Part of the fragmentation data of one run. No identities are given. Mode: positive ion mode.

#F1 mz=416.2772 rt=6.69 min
[96.0859,49]
[109.1043,42]
[117.0857,43]
[120.0825,44]
[133.0804,48]
[149.1308,42]
[157.1021,46]
[159.0624,47]
[171.1035,45]
[179.1789,55]
[181.1245,41]
[200.1499,45]
[211.7977,46]
[233.1211,47]
[254.1942,59]
[283.2657,46]
[289.1423,44]
[305.2138,47]
[314.2138,55]
[315.1486,47]
[333.0525,46]
[365.3065,53]
[397.1190,41]
[399.3039,49]
[413.2603,42]
[413.3289,50]
[414.3121,47]
[416.2757,1000]

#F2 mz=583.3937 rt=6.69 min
[121.1058,43]
[145.0984,37]
[167.0674,34]
[177.1301,43]
[191.0980,36]
[193.1209,46]
[203.1458,36]
[209.1195,62]
[211.0969,39]
[227.0977,38]
[237.1825,43]
[251.1977,39]
[289.1694,37]
[304.1794,58]
[319.1855,63]
[355.2486,40]
[375.2160,37]
[397.3092,35]
[438.2959,40]
[471.2921,36]
[485.5178,37]
[509.0750,46]
[522.3959,35]
[545.3666,37]
[580.3525,38]
[581.3384,52]
[581.4094,52]
[583.3896,1000]

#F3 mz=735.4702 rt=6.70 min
[82.0144,185]
[127.1115,182]
[184.0775,258]
[199.1076,193]
[204.0196,193]
[211.0956,302]
[227.1296,262]
[240.9703,207]
[265.0839,189]
[266.1426,178]
[279.1544,196]
[297.1529,196]
[297.2180,182]
[339.2962,178]
[396.8932,189]
[405.2236,178]
[437.2091,269]
[437.2387,233]
[498.3557,280]
[503.3397,196]
[547.3682,382]
[583.6616,204]
[611.3253,193]
[615.5804,185]
[632.3483,185]
[717.4548,200]
[733.4515,393]
[735.4624,1000]

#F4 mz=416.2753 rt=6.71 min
[108.1076,115]
[133.1035,77]
[137.0668,79]
[146.0654,66]
[159.1124,72]
[161.1378,84]
[184.0263,84]
[187.1496,68]
[199.1339,84]
[208.1042,86]
[233.0635,106]
[253.1904,75]
[261.0014,79]
[283.2123,81]
[287.1713,66]
[291.2722,75]
[295.1922,66]
[315.1987,77]
[330.2788,68]
[357.2642,70]
[378.8262,95]
[381.3149,79]
[385.1217,106]
[398.8329,97]
[410.0010,89]
[414.2192,81]
[414.2921,72]
[416.2736,1000]

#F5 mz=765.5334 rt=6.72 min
[121.1001,8]
[131.0832,6]
[171.1087,7]
[228.1298,8]
[229.7665,7]
[277.2045,8]
[311.1538,7]
[339.1587,8]
[353.2278,7]
[353.6765,8]
[365.1966,8]
[375.2740,8]
[479.3426,8]
[505.2690,7]
[517.0291,7]
[554.3892,10]
[641.5070,8]
[660.7773,9]
[685.9612,7]
[723.5101,7]
[748.6976,7]
[752.7074,8]
[759.8489,7]
[761.4557,8]
[763.4401,8]
[763.5222,8]
[763.5612,7]
[765.5345,1000]

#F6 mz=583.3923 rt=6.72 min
[55.0548,33]
[119.0932,35]
[121.0979,37]
[163.1177,40]
[183.0969,61]
[195.0991,34]
[211.0984,52]
[226.9510,64]
[249.2320,38]
[261.1813,35]
[267.1568,35]
[272.1722,43]
[273.1572,40]
[289.1357,41]
[289.3386,37]
[355.3050,37]
[358.7277,38]
[393.2376,35]
[426.7816,33]
[483.1550,34]
[502.9609,35]
[515.3350,42]
[521.2697,35]
[562.3816,34]
[580.2706,34]
[581.3292,96]
[581.3930,108]
[583.3932,1000]

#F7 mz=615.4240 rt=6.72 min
[92.8892,138]
[107.0455,144]
[111.1178,156]
[121.0366,144]
[145.1020,156]
[203.0495,141]
[205.1146,138]
[206.8812,141]
[211.1125,135]
[213.1456,171]
[233.1212,180]
[246.1589,144]
[249.1159,144]
[260.3047,144]
[268.9147,144]
[305.1862,237]
[307.1903,141]
[357.1927,156]
[404.2517,162]
[443.4547,174]
[485.3253,165]
[497.3223,147]
[502.3056,189]
[528.3394,144]
[583.8685,141]
[613.4033,450]
[613.4440,150]
[615.4221,1000]

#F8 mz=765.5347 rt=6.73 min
[123.1250,7]
[131.0856,6]
[141.0956,6]
[151.0335,6]
[158.9678,6]
[184.1425,7]
[216.0937,6]
[227.1282,7]
[233.0728,6]
[262.1400,7]
[275.2318,6]
[367.2441,7]
[375.1049,7]
[393.2616,6]
[403.2514,6]
[435.2330,6]
[463.3151,7]
[495.2629,6]
[517.3473,7]
[533.8616,6]
[686.4931,6]
[731.2545,7]
[741.0572,6]
[747.5344,6]
[748.5405,7]
[763.5410,8]
[763.7222,7]
[765.5346,1000]

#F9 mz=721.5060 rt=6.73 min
[117.0708,11]
[129.0673,10]
[155.0702,10]
[166.9006,13]
[169.9664,10]
[184.8934,11]
[205.0769,11]
[217.1941,11]
[232.1479,13]
[249.1087,14]
[257.1291,11]
[267.1223,10]
[301.0633,10]
[302.1960,14]
[309.1138,12]
[319.1966,11]
[352.1564,12]
[369.2282,10]
[372.2375,15]
[376.1685,12]
[411.3029,10]
[453.3201,10]
[524.4484,12]
[540.4323,11]
[701.0424,11]
[718.4814,17]
[719.4468,40]
[721.5078,1000]

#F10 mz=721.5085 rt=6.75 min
[128.1135,5]
[155.1495,5]
[172.0831,5]
[184.0832,6]
[206.9243,6]
[249.0785,5]
[372.4294,5]
[385.1768,6]
[402.3155,5]
[465.3443,8]
[467.2096,6]
[594.4146,5]
[598.6495,5]
[653.4025,5]
[689.4634,6]
[718.4775,7]
[718.5720,5]
[719.4504,5]
[719.4837,10]
[721.5089,1000]

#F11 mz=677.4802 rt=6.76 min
[95.0888,14]
[111.0823,11]
[147.1176,12]
[183.0594,12]
[184.0685,17]
[195.1715,11]
[211.0968,16]
[218.0331,12]
[281.0750,14]
[310.1741,11]
[337.1061,13]
[337.1918,11]
[339.1700,12]
[352.9256,12]
[424.9888,11]
[472.3857,11]
[474.3628,11]
[486.7681,11]
[487.3035,13]
[525.3596,12]
[532.3650,11]
[586.5870,13]
[603.0751,11]
[629.0137,12]
[672.2822,11]
[675.3946,30]
[675.4484,31]
[677.4816,1000]

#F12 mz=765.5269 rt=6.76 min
[75.0334,59]
[121.0324,52]
[132.0938,50]
[142.9629,55]
[145.1035,55]
[175.1432,55]
[179.0621,49]
[191.1006,59]
[207.1360,47]
[227.1400,47]
[237.0880,50]
[281.1384,54]
[338.1396,53]
[368.2241,57]
[371.2331,48]
[397.3020,48]
[412.1826,49]
[461.2545,55]
[497.2397,54]
[573.5181,48]
[607.8995,51]
[621.4036,49]
[653.4280,73]
[733.5201,50]
[762.4827,70]
[762.5433,60]
[763.5083,119]
[765.5287,1000]

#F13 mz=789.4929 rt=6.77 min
[65.9656,159]
[106.0747,136]
[184.0728,489]
[189.0888,145]
[194.0647,139]
[209.1047,173]
[221.1860,159]
[226.9560,173]
[231.1462,139]
[267.1441,148]
[277.2151,136]
[289.1969,139]
[373.7198,168]
[401.2314,148]
[438.2614,136]
[473.3005,142]
[497.3849,185]
[613.9200,168]
[677.4114,222]
[721.3624,139]
[721.5090,1000]
[722.5081,494]
[768.8213,153]
[785.5562,196]
[786.0569,375]
[786.4595,173]
[786.5563,190]
[787.4703,261]

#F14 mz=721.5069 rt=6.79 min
[109.1057,71]
[145.0938,43]
[184.0857,47]
[197.9647,47]
[210.7574,42]
[229.1280,42]
[229.1641,43]
[249.0469,52]
[255.2511,42]
[266.1503,42]
[269.1373,42]
[321.1608,45]
[321.2459,42]
[390.3070,56]
[392.2328,46]
[404.2558,42]
[423.2726,44]
[447.2607,46]
[456.2796,50]
[493.3391,43]
[506.3558,50]
[537.3661,56]
[631.4791,52]
[654.6071,42]
[659.4440,43]
[680.4210,46]
[719.4608,95]
[721.5055,1000]

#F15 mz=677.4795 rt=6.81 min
[105.0704,59]
[129.9950,47]
[135.0790,39]
[184.0695,36]
[189.1406,43]
[189.1624,67]
[215.0687,34]
[223.1389,46]
[275.0007,35]
[291.1951,37]
[313.2725,36]
[346.2037,39]
[349.2732,38]
[349.2960,38]
[351.2146,51]
[353.2624,53]
[361.1949,36]
[365.2079,34]
[370.1722,39]
[377.2337,34]
[400.2080,36]
[401.2390,34]
[457.3505,35]
[598.4104,34]
[661.4572,34]
[674.4424,41]
[675.4754,93]
[677.4801,1000]

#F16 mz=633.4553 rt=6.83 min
[133.1219,18]
[149.0582,18]
[173.1358,19]
[186.9783,20]
[192.1194,18]
[226.9481,25]
[245.8909,17]
[260.1125,18]
[279.2112,18]
[286.1884,19]
[287.3332,23]
[299.2065,18]
[308.1654,19]
[333.1666,37]
[335.1922,20]
[340.1263,21]
[349.2853,18]
[352.1414,23]
[366.1409,18]
[425.3412,20]
[426.3629,18]
[449.3196,19]
[530.3572,19]
[603.9835,20]
[624.5430,20]
[630.4409,30]
[631.4245,36]
[633.4557,1000]

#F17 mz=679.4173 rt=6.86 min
[71.9599,131]
[119.0824,218]
[159.1300,113]
[180.0426,116]
[219.1060,127]
[223.1272,120]
[227.1279,170]
[237.1614,204]
[275.1675,125]
[293.2007,127]
[309.2221,120]
[337.1059,122]
[366.1336,179]
[369.2308,159]
[384.1909,129]
[393.2419,122]
[413.2408,147]
[493.3415,286]
[498.1744,129]
[514.4330,116]
[529.3457,129]
[575.3909,141]
[676.4456,134]
[677.0283,120]
[677.3845,143]
[677.4451,349]
[677.4811,485]
[679.4193,1000]

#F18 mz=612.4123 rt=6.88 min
[98.9825,36]
[109.1023,34]
[134.0756,37]
[138.0767,35]
[203.0490,128]
[204.0564,35]
[210.0709,34]
[211.1241,34]
[232.8208,39]
[273.1606,34]
[305.1793,37]
[313.2033,38]
[317.1728,77]
[327.1605,53]
[341.7159,39]
[343.2289,39]
[355.1139,35]
[357.3055,37]
[361.0438,38]
[425.3369,39]
[439.3732,34]
[485.0495,35]
[547.3641,38]
[577.4290,53]
[600.0265,36]
[609.3962,61]
[610.4099,49]
[612.4149,1000]

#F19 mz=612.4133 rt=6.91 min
[107.0804,20]
[127.0061,26]
[175.0402,20]
[180.1384,21]
[184.0774,20]
[189.1267,31]
[203.0517,79]
[215.1269,20]
[245.1521,21]
[296.2520,20]
[307.2283,27]
[317.1760,30]
[333.9929,20]
[337.0998,35]
[339.2975,21]
[348.2227,21]
[412.3715,21]
[504.3017,27]
[532.2878,23]
[537.3718,20]
[545.4078,22]
[547.3743,20]
[569.3701,20]
[605.0434,23]
[609.3854,30]
[609.9023,20]
[610.4068,26]
[612.4131,1000]

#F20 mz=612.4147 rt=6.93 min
[64.0608,33]
[126.8516,33]
[151.0895,35]
[158.9643,33]
[159.0846,33]
[159.1110,35]
[163.1024,35]
[189.0611,33]
[191.0650,35]
[203.0556,84]
[215.1765,36]
[216.1752,37]
[239.1187,52]
[249.1220,35]
[315.1518,39]
[317.1732,94]
[321.2100,38]
[329.1665,35]
[337.2282,41]
[367.1292,34]
[418.2676,34]
[453.3194,39]
[478.3241,35]
[504.2791,34]
[608.4672,33]
[609.3985,67]
[610.4042,90]
[612.4154,1000]

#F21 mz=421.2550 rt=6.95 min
[61.0151,174]
[87.9862,193]
[92.8948,200]
[107.0518,245]
[111.0591,166]
[116.0531,196]
[124.9907,211]
[125.0626,193]
[135.0444,177]
[153.0570,1000]
[154.0614,166]
[171.0618,283]
[172.0619,185]
[184.0774,166]
[217.0795,193]
[222.1448,174]
[227.1306,181]
[249.1123,374]
[265.9133,166]
[305.1651,234]
[309.1313,223]
[310.1209,185]
[312.1447,162]
[316.1483,181]
[361.2333,279]
[374.1998,174]
[401.7964,268]
[421.2522,845]

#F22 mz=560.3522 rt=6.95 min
[147.1125,202]
[163.1151,109]
[221.1442,121]
[250.1556,130]
[253.1364,128]
[261.1451,155]
[265.1001,111]
[291.1558,109]
[294.1748,109]
[309.2531,128]
[313.2677,176]
[315.2085,118]
[321.2242,114]
[325.6729,111]
[338.0168,132]
[347.2624,158]
[364.3000,111]
[368.3226,121]
[379.2246,123]
[385.1605,139]
[400.3708,172]
[408.7173,111]
[455.3071,111]
[514.3691,123]
[528.3115,114]
[557.3342,123]
[558.3866,148]
[560.3481,1000]

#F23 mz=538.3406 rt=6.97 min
[63.9748,108]
[99.0456,98]
[129.1076,118]
[170.0541,96]
[193.1180,94]
[222.0497,104]
[227.1274,112]
[229.1426,114]
[231.2030,92]
[275.2047,152]
[281.2243,108]
[326.2829,120]
[340.3419,114]
[349.1953,120]
[368.2765,92]
[397.7092,104]
[448.3160,92]
[461.8085,106]
[474.3658,104]
[496.9800,126]
[502.3359,116]
[519.8217,94]
[523.8233,130]
[535.3448,293]
[535.4579,94]
[536.3287,122]
[536.3868,190]
[538.3394,1000]

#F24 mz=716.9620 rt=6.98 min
[107.0844,94]
[147.1293,92]
[177.1166,105]
[187.1356,92]
[199.1046,92]
[201.1552,194]
[203.1767,94]
[209.1780,92]
[257.1412,102]
[288.2534,96]
[289.1454,92]
[359.2168,143]
[387.2311,107]
[401.2611,102]
[417.2225,137]
[437.2343,98]
[497.8847,100]
[579.3895,128]
[648.3481,126]
[696.4205,104]
[696.4677,117]
[701.9622,100]
[713.4387,184]
[713.4810,200]
[714.4541,111]
[715.3381,107]
[715.4566,275]
[716.9598,1000]

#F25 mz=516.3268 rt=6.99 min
[111.1073,56]
[125.0573,56]
[131.0831,58]
[133.0964,66]
[134.1031,61]
[137.0923,61]
[146.1013,65]
[151.1114,69]
[155.1095,65]
[161.1452,60]
[193.0581,61]
[199.0711,66]
[244.0450,55]
[279.0778,60]
[303.1295,55]
[310.2715,60]
[321.9980,63]
[344.2711,58]
[367.3042,69]
[369.3001,56]
[430.3294,69]
[463.2971,60]
[470.9898,56]
[513.3494,117]
[514.3500,114]
[514.3610,99]
[514.6531,68]
[516.3279,1000]

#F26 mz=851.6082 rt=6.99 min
[129.9813,53]
[155.1046,50]
[159.1097,54]
[166.1331,53]
[184.0744,75]
[186.9780,56]
[199.8630,51]
[219.9718,53]
[223.1327,99]
[227.1353,55]
[236.1546,56]
[249.1661,51]
[257.1509,60]
[261.1007,60]
[275.1158,51]
[317.1212,50]
[317.2097,52]
[327.1745,54]
[516.8478,56]
[559.3954,49]
[707.3360,54]
[781.3972,54]
[802.4531,56]
[833.4623,90]
[848.5030,56]
[848.5626,52]
[849.6078,58]
[851.6026,1000]

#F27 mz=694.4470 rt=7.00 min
[123.0398,59]
[184.0702,125]
[249.2569,68]
[264.2654,66]
[298.0617,66]
[315.2226,59]
[325.2832,57]
[365.1696,57]
[366.1320,58]
[377.2948,62]
[400.1838,65]
[418.9306,58]
[425.2257,66]
[435.3474,62]
[460.2846,97]
[490.3799,57]
[510.1252,58]
[532.3409,64]
[548.3795,72]
[677.4440,64]
[690.4468,90]
[691.3633,157]
[691.4832,184]
[691.5913,82]
[692.3796,174]
[692.4157,99]
[692.4778,143]
[694.4493,1000]

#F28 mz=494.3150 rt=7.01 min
[109.1002,84]
[149.1333,111]
[157.0971,118]
[159.0722,126]
[171.1243,88]
[181.0175,88]
[184.0775,101]
[201.1724,109]
[220.1342,97]
[223.2131,97]
[249.1378,130]
[256.0649,101]
[285.2470,84]
[292.1934,84]
[321.2386,107]
[323.6917,92]
[347.1959,92]
[361.1306,92]
[364.2964,99]
[375.2469,92]
[375.2855,97]
[419.2606,84]
[423.3047,86]
[425.2961,101]
[463.2803,116]
[491.3272,143]
[492.2975,109]
[494.3148,1000]

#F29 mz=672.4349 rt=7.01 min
[123.0862,66]
[153.1299,51]
[156.0819,59]
[165.1352,51]
[207.1033,53]
[231.1429,66]
[233.1637,56]
[253.1966,52]
[259.8076,61]
[265.9556,57]
[283.2691,56]
[301.2217,51]
[321.1460,56]
[328.3518,63]
[361.2009,51]
[365.1399,141]
[409.2988,64]
[435.3394,56]
[450.7661,57]
[603.3624,72]
[616.4315,58]
[641.4335,68]
[667.1560,52]
[669.4344,114]
[669.4911,68]
[670.4161,89]
[670.4539,65]
[672.4362,1000]

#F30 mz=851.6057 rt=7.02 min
[99.0497,50]
[167.1189,53]
[178.1292,47]
[184.0755,69]
[187.1060,47]
[199.0937,53]
[205.1915,51]
[225.0915,48]
[259.2535,47]
[265.9588,96]
[291.1984,48]
[293.2072,83]
[297.1426,70]
[310.1259,48]
[313.2067,47]
[487.2808,50]
[504.3708,48]
[507.2777,52]
[514.3603,49]
[557.3566,53]
[569.4212,51]
[577.3666,51]
[665.4673,59]
[762.5203,49]
[807.9979,61]
[822.4091,55]
[849.5605,105]
[851.6020,1000]

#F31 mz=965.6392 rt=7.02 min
[128.9520,112]
[167.1086,112]
[183.0538,119]
[198.0958,117]
[218.1179,142]
[225.1124,117]
[235.1200,137]
[251.1253,110]
[260.1732,119]
[300.1287,130]
[343.1876,126]
[349.2225,112]
[353.1455,128]
[378.2342,114]
[407.2957,121]
[469.3044,126]
[485.3033,169]
[489.3284,128]
[495.2269,135]
[504.3293,130]
[521.3311,130]
[614.4191,128]
[683.4026,199]
[735.3944,112]
[755.8253,126]
[805.3289,112]
[912.6173,128]
[965.6340,1000]

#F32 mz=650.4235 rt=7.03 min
[119.0845,30]
[127.0806,31]
[133.0851,30]
[164.9232,32]
[183.0969,36]
[193.1183,32]
[199.1103,32]
[239.0912,38]
[281.1412,37]
[313.2384,35]
[317.2100,38]
[335.1789,35]
[335.2190,62]
[337.1006,95]
[353.2275,32]
[365.1333,35]
[381.1867,35]
[394.2477,35]
[416.7767,34]
[447.2858,44]
[480.3400,32]
[489.4165,32]
[647.3917,54]
[647.4576,62]
[648.3483,38]
[648.4540,52]
[648.8100,32]
[650.4244,1000]

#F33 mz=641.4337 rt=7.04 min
[184.0775,46]
[185.1366,43]
[202.1636,37]
[211.0692,41]
[219.1441,47]
[243.2155,43]
[277.2108,37]
[283.2738,43]
[287.2555,47]
[293.8818,39]
[301.1336,37]
[319.2105,41]
[325.2642,38]
[401.2148,42]
[415.3159,39]
[422.2521,41]
[467.3208,40]
[517.7980,42]
[543.3256,42]
[606.4301,48]
[606.9039,42]
[616.7307,39]
[625.4613,51]
[638.4033,38]
[639.4147,43]
[639.4520,49]
[639.9130,70]
[641.4334,1000]

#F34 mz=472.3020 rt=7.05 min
[101.0625,196]
[119.0823,182]
[121.1022,240]
[122.0999,187]
[125.0619,200]
[164.0663,209]
[168.1487,200]
[183.1749,209]
[199.0961,218]
[201.1416,227]
[225.1155,187]
[226.9570,187]
[255.0510,187]
[257.2564,236]
[285.3546,285]
[311.2634,196]
[312.2292,182]
[313.2777,236]
[333.2595,187]
[336.2354,200]
[359.8810,204]
[388.2654,196]
[395.2946,244]
[412.3395,258]
[453.3412,640]
[455.3363,240]
[470.3414,187]
[472.3069,1000]

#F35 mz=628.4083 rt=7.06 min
[88.9251,36]
[109.1044,38]
[137.1041,34]
[157.0897,33]
[169.0394,35]
[173.0920,39]
[226.9300,33]
[249.1002,38]
[286.1949,35]
[301.2252,34]
[303.2277,36]
[307.1101,36]
[331.2108,39]
[351.2053,38]
[369.8166,34]
[377.2720,38]
[389.2592,61]
[393.3402,36]
[421.2443,42]
[447.2939,52]
[504.3308,37]
[505.3352,77]
[529.3408,43]
[569.4048,33]
[609.4687,34]
[625.3130,34]
[625.4032,39]
[628.4067,1000]

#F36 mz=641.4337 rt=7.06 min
[60.0760,27]
[157.1071,29]
[161.1303,30]
[171.1036,34]
[212.1202,29]
[227.1090,30]
[246.1434,29]
[264.2172,33]
[277.1714,30]
[289.7545,28]
[293.1664,29]
[307.2948,32]
[409.3571,39]
[455.3503,29]
[537.8427,30]
[561.3259,28]
[581.4447,28]
[601.3618,37]
[606.3884,111]
[607.0216,34]
[626.4175,28]
[626.7858,32]
[638.4498,34]
[638.4992,33]
[639.3375,39]
[639.3923,76]
[639.4515,34]
[641.4305,1000]

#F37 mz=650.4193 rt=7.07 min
[107.0867,126]
[122.0472,133]
[159.1224,121]
[245.1617,143]
[253.1366,162]
[268.0383,162]
[278.2184,133]
[291.2087,124]
[306.1314,131]
[317.2561,124]
[337.1075,157]
[365.1345,126]
[365.2612,138]
[367.2933,138]
[405.2999,133]
[484.4102,126]
[491.8081,131]
[512.8599,121]
[542.8113,186]
[577.4146,126]
[581.4111,133]
[646.5127,141]
[647.4362,326]
[647.4825,209]
[648.1138,124]
[648.3908,129]
[648.4449,360]
[650.4211,1000]

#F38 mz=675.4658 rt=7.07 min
[93.0656,178]
[97.0650,160]
[109.0973,230]
[125.1019,206]
[140.9679,156]
[151.1140,156]
[153.0734,196]
[159.0772,163]
[177.0848,166]
[181.1006,156]
[203.0637,160]
[203.1606,153]
[211.1096,153]
[243.1409,169]
[247.1333,153]
[261.0432,169]
[261.1524,160]
[306.1700,187]
[321.1624,199]
[335.1725,255]
[606.9040,166]
[617.4075,184]
[641.4309,181]
[641.9285,251]
[642.4088,163]
[672.4360,209]
[673.4574,589]
[675.4661,1000]

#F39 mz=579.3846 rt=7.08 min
[97.1002,78]
[97.1218,90]
[108.1283,83]
[121.0997,83]
[123.0440,78]
[123.1193,90]
[132.0754,88]
[173.1593,97]
[179.0806,121]
[181.0925,90]
[196.1392,81]
[213.1601,83]
[223.1423,87]
[239.1558,101]
[240.1963,87]
[283.6910,81]
[287.0230,88]
[303.1228,94]
[325.2153,101]
[337.0928,90]
[398.3525,97]
[409.2686,99]
[445.2360,87]
[458.2737,90]
[521.3696,85]
[576.3734,112]
[577.3791,173]
[579.3914,1000]

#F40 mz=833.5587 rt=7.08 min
[107.0805,30]
[119.0866,33]
[129.9905,37]
[151.1149,34]
[160.9637,35]
[162.0655,34]
[171.0619,40]
[184.0749,63]
[244.0980,37]
[274.2165,31]
[333.1996,37]
[337.0344,37]
[425.2548,30]
[425.3122,31]
[431.1799,40]
[459.2277,33]
[479.3643,32]
[539.3801,30]
[551.3074,44]
[573.4783,54]
[627.3932,32]
[689.5071,32]
[796.0286,39]
[817.9277,34]
[829.2950,32]
[831.5207,35]
[831.5686,36]
[833.5621,1000]

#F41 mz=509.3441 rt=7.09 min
[91.0566,129]
[105.0694,107]
[161.0243,92]
[172.9944,116]
[175.0772,83]
[183.1426,125]
[197.0763,197]
[198.0774,88]
[205.2001,92]
[229.1911,88]
[232.1346,125]
[233.1121,94]
[237.1429,86]
[253.1061,96]
[258.9303,94]
[264.2582,90]
[264.2798,101]
[275.1194,90]
[303.1470,96]
[313.2591,86]
[321.2387,101]
[380.9383,121]
[385.3130,83]
[404.1078,103]
[438.3109,96]
[506.3545,90]
[507.3293,132]
[509.3455,1000]

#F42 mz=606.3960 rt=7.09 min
[99.9343,40]
[102.0705,44]
[125.0908,35]
[149.1260,35]
[201.1810,42]
[212.1034,37]
[216.1110,36]
[275.2315,42]
[284.2658,35]
[295.1102,37]
[301.1527,41]
[339.3038,45]
[361.1080,40]
[410.2588,35]
[418.3106,41]
[420.3770,35]
[439.7983,39]
[469.3433,38]
[493.3217,36]
[509.3804,53]
[543.3724,50]
[544.3835,77]
[553.2849,36]
[571.3576,41]
[603.2982,40]
[603.3878,98]
[604.4009,59]
[606.3990,1000]

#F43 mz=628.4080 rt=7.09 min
[95.0809,296]
[98.9706,291]
[106.0828,363]
[123.0752,436]
[147.1160,313]
[159.1106,296]
[166.1294,346]
[175.1333,408]
[199.1526,313]
[208.1214,408]
[215.1435,302]
[253.2030,335]
[273.1961,330]
[313.2208,318]
[317.1696,296]
[325.3251,296]
[360.2621,335]
[438.2138,330]
[446.2057,291]
[447.2881,430]
[506.3394,425]
[563.3691,296]
[579.2699,318]
[615.5067,357]
[625.4097,547]
[625.4500,318]
[626.3519,408]
[628.4081,1000]

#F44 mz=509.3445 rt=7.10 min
[77.0725,152]
[103.0775,120]
[109.1088,122]
[121.0643,125]
[122.0253,144]
[143.0793,120]
[147.1175,130]
[193.1183,109]
[197.0793,138]
[219.0970,109]
[227.1877,141]
[232.0993,120]
[233.1941,114]
[235.9594,125]
[253.1065,141]
[261.1331,144]
[279.9358,149]
[285.1968,122]
[285.8452,117]
[307.2914,125]
[313.2699,330]
[324.2778,120]
[441.2800,136]
[448.3018,340]
[467.3539,205]
[468.3531,125]
[507.3496,117]
[509.3439,1000]

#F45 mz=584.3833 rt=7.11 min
[86.8745,45]
[106.0275,39]
[109.0982,42]
[147.0813,38]
[163.0898,38]
[207.1702,36]
[228.1418,40]
[237.1123,42]
[249.0186,38]
[265.0971,36]
[283.1625,47]
[299.7191,40]
[301.1644,39]
[313.2244,58]
[332.2114,36]
[353.3026,38]
[354.1815,41]
[365.2025,50]
[410.4038,45]
[421.2480,132]
[422.2565,52]
[521.3921,60]
[547.4025,49]
[563.3676,36]
[565.4078,40]
[581.4927,57]
[581.6797,39]
[584.3815,1000]

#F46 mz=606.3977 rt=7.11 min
[109.0982,134]
[127.1094,131]
[134.9728,127]
[188.1629,127]
[220.9345,129]
[275.1673,131]
[279.1678,141]
[307.1415,139]
[324.8878,136]
[347.2479,181]
[365.1299,190]
[380.2130,141]
[399.2619,131]
[431.2502,129]
[435.2091,139]
[453.2901,141]
[527.4394,148]
[535.3328,134]
[543.3751,174]
[567.3685,272]
[570.8160,150]
[603.3954,418]
[603.4362,753]
[603.8748,162]
[604.3621,139]
[604.4376,251]
[604.4531,448]
[606.3967,1000]

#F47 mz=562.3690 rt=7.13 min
[93.9462,40]
[133.0965,46]
[135.0883,40]
[138.1305,43]
[158.9660,43]
[159.0021,41]
[168.0843,38]
[176.1102,41]
[177.0482,38]
[180.1786,39]
[189.1653,49]
[221.1622,51]
[249.1536,48]
[261.1423,39]
[267.3064,39]
[305.1342,43]
[322.7374,41]
[349.2660,56]
[370.1264,45]
[496.3562,42]
[505.3586,53]
[532.3279,52]
[540.5762,51]
[559.1389,43]
[559.3943,116]
[560.3889,58]
[560.4223,59]
[562.3685,1000]

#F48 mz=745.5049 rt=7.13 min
[112.0842,34]
[118.0733,33]
[120.9710,37]
[138.1351,33]
[146.9150,35]
[185.0934,33]
[199.1527,31]
[221.1019,35]
[245.1897,35]
[265.1910,38]
[276.2359,33]
[406.3254,32]
[419.2405,40]
[430.2928,41]
[435.2335,32]
[447.2187,37]
[449.3279,37]
[453.2733,31]
[485.2554,32]
[493.3528,33]
[510.3324,33]
[518.3503,43]
[545.3392,31]
[617.3818,44]
[742.4821,34]
[743.4636,43]
[743.5023,59]
[745.5063,1000]

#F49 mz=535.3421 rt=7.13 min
[109.1023,137]
[128.9520,110]
[155.1048,113]
[161.0925,158]
[183.1185,126]
[189.1270,102]
[197.1738,102]
[199.1471,113]
[207.1445,105]
[219.0618,185]
[233.1118,123]
[235.1293,102]
[265.1360,139]
[267.1504,158]
[280.1788,161]
[291.2596,142]
[313.2667,113]
[357.2117,105]
[363.3674,102]
[433.2967,131]
[440.0571,150]
[475.3057,212]
[476.3273,180]
[477.3162,142]
[532.3646,110]
[533.3506,158]
[533.3888,265]
[535.3386,1000]

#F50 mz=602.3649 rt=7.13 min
[92.8873,129]
[160.0669,107]
[161.1036,166]
[173.1305,160]
[200.1456,104]
[205.1289,109]
[218.1533,119]
[219.1337,152]
[228.1411,148]
[246.1496,258]
[256.1333,213]
[274.1380,188]
[275.2052,129]
[291.2664,168]
[292.1562,381]
[331.1721,102]
[333.2197,102]
[370.1949,180]
[425.2386,102]
[429.3323,104]
[461.2867,102]
[482.3276,178]
[531.3104,102]
[542.3426,244]
[543.3495,191]
[564.8743,111]
[599.4223,133]
[602.3672,1000]

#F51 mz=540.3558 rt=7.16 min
[125.0574,39]
[133.1012,43]
[136.1256,43]
[137.0920,45]
[144.0776,50]
[149.0927,43]
[153.0906,38]
[154.1281,40]
[155.0923,39]
[161.1378,46]
[173.0938,38]
[199.1246,38]
[203.1714,43]
[236.1029,39]
[239.2419,38]
[262.1140,63]
[264.2753,39]
[300.1667,43]
[319.2496,48]
[328.8674,38]
[339.2905,59]
[389.1671,51]
[401.2628,41]
[455.3583,40]
[521.3857,52]
[537.3715,54]
[538.3852,95]
[540.3557,1000]

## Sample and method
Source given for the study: Homo sapiens
Instrument: maXis
Study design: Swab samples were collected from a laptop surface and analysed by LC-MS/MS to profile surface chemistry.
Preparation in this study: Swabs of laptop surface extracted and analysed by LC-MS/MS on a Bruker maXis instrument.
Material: laptop surface swab
Setting: laptop surface
Dataset: laptop v3
Keywords: Laptop
